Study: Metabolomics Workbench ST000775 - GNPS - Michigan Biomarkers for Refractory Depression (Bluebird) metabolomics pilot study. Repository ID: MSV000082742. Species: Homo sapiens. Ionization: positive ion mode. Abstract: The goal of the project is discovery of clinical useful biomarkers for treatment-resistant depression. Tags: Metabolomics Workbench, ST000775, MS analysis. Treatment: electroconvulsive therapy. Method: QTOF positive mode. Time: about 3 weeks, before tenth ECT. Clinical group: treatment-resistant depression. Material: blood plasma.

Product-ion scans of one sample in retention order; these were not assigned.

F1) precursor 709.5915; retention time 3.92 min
peaks <- data.frame(mz = c(117.0924, 175.1375, 233.1740, 425.3101, 692.5736, 709.5952),
  ab = c(9, 9, 7, 100, 23, 54))

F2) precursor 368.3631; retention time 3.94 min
peaks <- data.frame(mz = c(59.0642, 100.1123, 135.1292, 149.0262, 221.0817, 278.0012, 310.0335, 333.1987, 351.2115, 351.3265),
  ab = c(100, 14, 21, 6, 21, 31, 8, 25, 9, 17))

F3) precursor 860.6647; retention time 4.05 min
peaks <- data.frame(mz = c(89.0615, 177.1124, 184.0728, 265.1657, 341.3394, 371.2244, 429.4206, 632.8075, 677.4705, 714.4510, 738.4105, 785.4867, 799.5992, 800.3696, 800.4435, 801.4454, 801.4989, 824.5317, 842.5776, 842.6202, 843.6292, 860.6584),
  ab = c(1, 1, 2, 1, 3, 1, 1, 1, 1, 1, 1, 1, 1, 1, 1, 4, 1, 1, 4, 1, 7, 100))

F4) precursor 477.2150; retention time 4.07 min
peaks <- data.frame(mz = c(59.0618, 117.0101, 159.0263, 165.0379, 183.0401, 195.0369, 229.0045, 250.9216, 356.8687, 379.1033, 416.9674, 435.1675, 477.2115),
  ab = c(5, 12, 9, 5, 34, 7, 79, 4, 14, 16, 7, 100, 28))

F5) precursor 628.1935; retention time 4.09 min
peaks <- data.frame(mz = c(207.0320, 223.0637, 241.0751, 266.9987, 281.0516, 297.0778, 341.0188, 355.0700, 371.1024, 429.0869, 445.1223, 593.1593, 628.1926),
  ab = c(7, 23, 5, 20, 19, 8, 20, 98, 100, 16, 33, 8, 64))

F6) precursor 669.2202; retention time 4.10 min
peaks <- data.frame(mz = c(59.0629, 195.0373, 219.1729, 548.9543, 596.3549, 609.0898, 616.1827, 657.0608, 669.2235),
  ab = c(17, 5, 14, 1, 1, 2, 2, 3, 100))

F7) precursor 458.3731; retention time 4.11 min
peaks <- data.frame(mz = c(189.1661, 221.0869, 264.2427, 297.2801, 334.3193, 335.3293, 352.3326, 353.3150, 353.3368, 355.8405, 363.3219, 397.3761, 398.3320, 441.3448, 441.3802, 458.3717),
  ab = c(10, 10, 6, 9, 45, 68, 30, 15, 29, 7, 10, 7, 21, 100, 11, 72))

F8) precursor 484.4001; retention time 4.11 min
peaks <- data.frame(mz = c(59.0616, 59.0687, 259.9734, 365.1049, 407.3471, 424.1716, 443.3527, 449.4146, 467.3593),
  ab = c(10, 5, 33, 13, 41, 28, 57, 100, 73))

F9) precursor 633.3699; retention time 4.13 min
peaks <- data.frame(mz = c(116.9689, 134.9807, 195.0361, 498.1557, 557.1722, 560.1559, 571.1841, 573.4178, 615.1572, 615.1767, 616.1794, 633.3618),
  ab = c(10, 4, 89, 19, 5, 8, 23, 8, 9, 6, 100, 20))

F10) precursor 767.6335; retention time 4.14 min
peaks <- data.frame(mz = c(175.1349, 233.1759, 483.3568, 750.6009, 750.6252, 767.6295),
  ab = c(6, 8, 100, 22, 15, 54))

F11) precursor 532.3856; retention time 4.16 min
peaks <- data.frame(mz = c(71.0813, 195.0312, 227.1272, 313.2635, 313.2805, 325.3210, 353.3038, 370.3456, 435.3638, 497.3917, 515.3224, 532.3827),
  ab = c(5, 4, 9, 16, 16, 50, 6, 12, 19, 87, 54, 100))

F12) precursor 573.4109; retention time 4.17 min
peaks <- data.frame(mz = c(59.0620, 59.0834, 195.0323, 195.0416, 256.9681, 453.2057, 457.1864, 513.2841, 555.3500, 555.4431, 556.4127, 573.4116),
  ab = c(16, 1, 7, 2, 3, 3, 3, 3, 1, 7, 12, 100))

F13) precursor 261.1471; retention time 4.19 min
peaks <- data.frame(mz = c(54.9854, 98.9770, 99.9775, 99.9928, 140.0051, 141.0037, 158.9277, 158.9945, 159.0345, 160.0002, 160.0373, 184.0689, 200.0318, 201.0426, 201.0651),
  ab = c(9, 100, 42, 8, 27, 32, 5, 15, 5, 30, 42, 11, 17, 17, 17))

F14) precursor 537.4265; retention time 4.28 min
peaks <- data.frame(mz = c(59.0623, 116.9682, 195.0352, 207.0452, 238.9965, 281.0463, 282.0545, 300.0663, 326.9713, 372.9268, 375.3035, 400.0344, 417.1459, 433.0167, 477.3261, 504.0976, 537.4257),
  ab = c(22, 2, 10, 1, 1, 1, 1, 1, 3, 2, 1, 1, 3, 1, 3, 2, 100))

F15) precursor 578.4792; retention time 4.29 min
peaks <- data.frame(mz = c(100.1133, 279.2372, 321.2317, 419.3504, 419.3900, 449.3677, 463.3703, 477.3940, 479.3748, 509.2230, 525.4573, 525.4781, 543.4728, 561.4841),
  ab = c(4, 4, 5, 7, 6, 7, 4, 5, 39, 4, 4, 7, 34, 100))

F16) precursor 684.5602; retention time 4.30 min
peaks <- data.frame(mz = c(89.0619, 133.0877, 183.2078, 184.0704, 195.0408, 207.0355, 219.1732, 220.1727, 220.1894, 221.0800, 309.1987, 341.0118, 341.3468, 355.0631, 359.0302, 429.0774, 491.3989, 616.1556, 622.4024, 624.3458, 624.4230, 631.3796, 666.4545, 667.3073, 667.4894, 667.5042, 667.5444, 684.5637),
  ab = c(3, 2, 1, 2, 4, 1, 3, 1, 2, 3, 1, 4, 7, 4, 3, 4, 2, 5, 1, 2, 4, 1, 2, 2, 4, 5, 12, 100))

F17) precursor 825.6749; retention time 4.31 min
peaks <- data.frame(mz = c(117.0898, 175.1321, 233.1753, 291.2148, 541.3925, 808.6479, 825.6746),
  ab = c(4, 9, 7, 7, 100, 34, 65))

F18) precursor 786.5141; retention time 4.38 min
peaks <- data.frame(mz = c(59.0634, 184.0711, 186.0770, 701.4274, 767.5876, 786.5191),
  ab = c(5, 14, 1, 3, 1, 100))

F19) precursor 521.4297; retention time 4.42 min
peaks <- data.frame(mz = c(59.0637, 116.9711, 134.9718, 155.0714, 184.0734, 192.8741, 195.0342, 196.0425, 256.9602, 327.2906, 400.9751, 419.3557, 441.3398, 444.2710, 461.1729, 463.3882, 501.3460, 503.3737, 504.3233, 519.7517, 521.4316),
  ab = c(20, 4, 4, 4, 2, 3, 35, 6, 2, 2, 3, 6, 2, 2, 3, 2, 2, 5, 3, 2, 100))

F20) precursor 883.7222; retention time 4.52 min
peaks <- data.frame(mz = c(175.1333, 233.1749, 291.2180, 599.4363, 866.6937, 883.7189),
  ab = c(8, 6, 4, 100, 36, 81))

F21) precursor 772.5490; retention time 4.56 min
peaks <- data.frame(mz = c(157.0509, 184.0728, 337.2397, 379.2848, 416.1905, 417.1890, 435.3467, 653.3969, 673.5312, 737.5240, 755.5533, 772.5429),
  ab = c(1, 10, 1, 1, 1, 1, 14, 1, 1, 1, 1, 100))

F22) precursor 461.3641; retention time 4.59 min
peaks <- data.frame(mz = c(149.0531, 177.0507, 179.0675, 195.1157, 400.2983, 401.2292, 401.3664, 419.3539, 425.3345, 443.3463, 461.3704),
  ab = c(10, 30, 11, 9, 17, 34, 17, 94, 33, 87, 100))

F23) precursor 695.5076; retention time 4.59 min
peaks <- data.frame(mz = c(146.9812, 303.3081, 321.3181, 338.3431, 512.4439, 512.4857, 580.5396, 636.4333, 695.5048),
  ab = c(1, 2, 2, 7, 20, 3, 10, 28, 100))

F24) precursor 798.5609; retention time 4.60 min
peaks <- data.frame(mz = c(184.0734, 360.3262, 376.2886, 461.2507, 461.3625, 736.5878, 736.6155, 780.5577, 780.6187, 798.5593),
  ab = c(22, 2, 3, 2, 4, 3, 3, 43, 3, 100))

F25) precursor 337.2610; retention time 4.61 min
peaks <- data.frame(mz = c(59.0639, 134.0954, 201.0494, 217.0158, 277.0270, 279.0919),
  ab = c(39, 11, 14, 14, 5, 100))

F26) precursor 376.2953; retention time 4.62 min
peaks <- data.frame(mz = c(256.9666, 256.9867, 267.2640, 276.1668, 316.0053, 341.1875, 341.3035, 359.3007, 359.3211, 374.2847, 376.2955),
  ab = c(13, 2, 7, 2, 2, 2, 31, 4, 17, 7, 100))

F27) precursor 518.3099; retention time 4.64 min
peaks <- data.frame(mz = c(100.1113, 180.9672, 180.9772, 180.9905, 360.3238, 360.3465, 518.3171),
  ab = c(5, 6, 11, 5, 76, 6, 100))

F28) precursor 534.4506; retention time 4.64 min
peaks <- data.frame(mz = c(100.1114, 116.9694, 117.9711, 134.9703, 195.0364, 196.0412, 197.0417, 376.2830, 435.3456, 436.3030, 439.1288, 474.2388, 474.2685, 534.4551),
  ab = c(7, 17, 7, 7, 100, 58, 12, 8, 22, 8, 5, 5, 17, 21))

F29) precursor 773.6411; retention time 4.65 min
peaks <- data.frame(mz = c(184.0724, 185.0769, 376.2946, 419.3179, 435.4034, 436.3087, 436.3932, 773.6432),
  ab = c(42, 8, 12, 5, 7, 100, 8, 69))

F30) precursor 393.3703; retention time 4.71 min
peaks <- data.frame(mz = c(67.0575, 109.1014, 149.0230, 149.0368, 150.0258, 151.0300, 167.0350, 195.0394, 218.1362, 275.1853, 292.2032, 293.1819, 302.1966, 376.2646, 393.3744),
  ab = c(5, 10, 40, 6, 19, 12, 5, 9, 5, 6, 4, 8, 4, 100, 9))
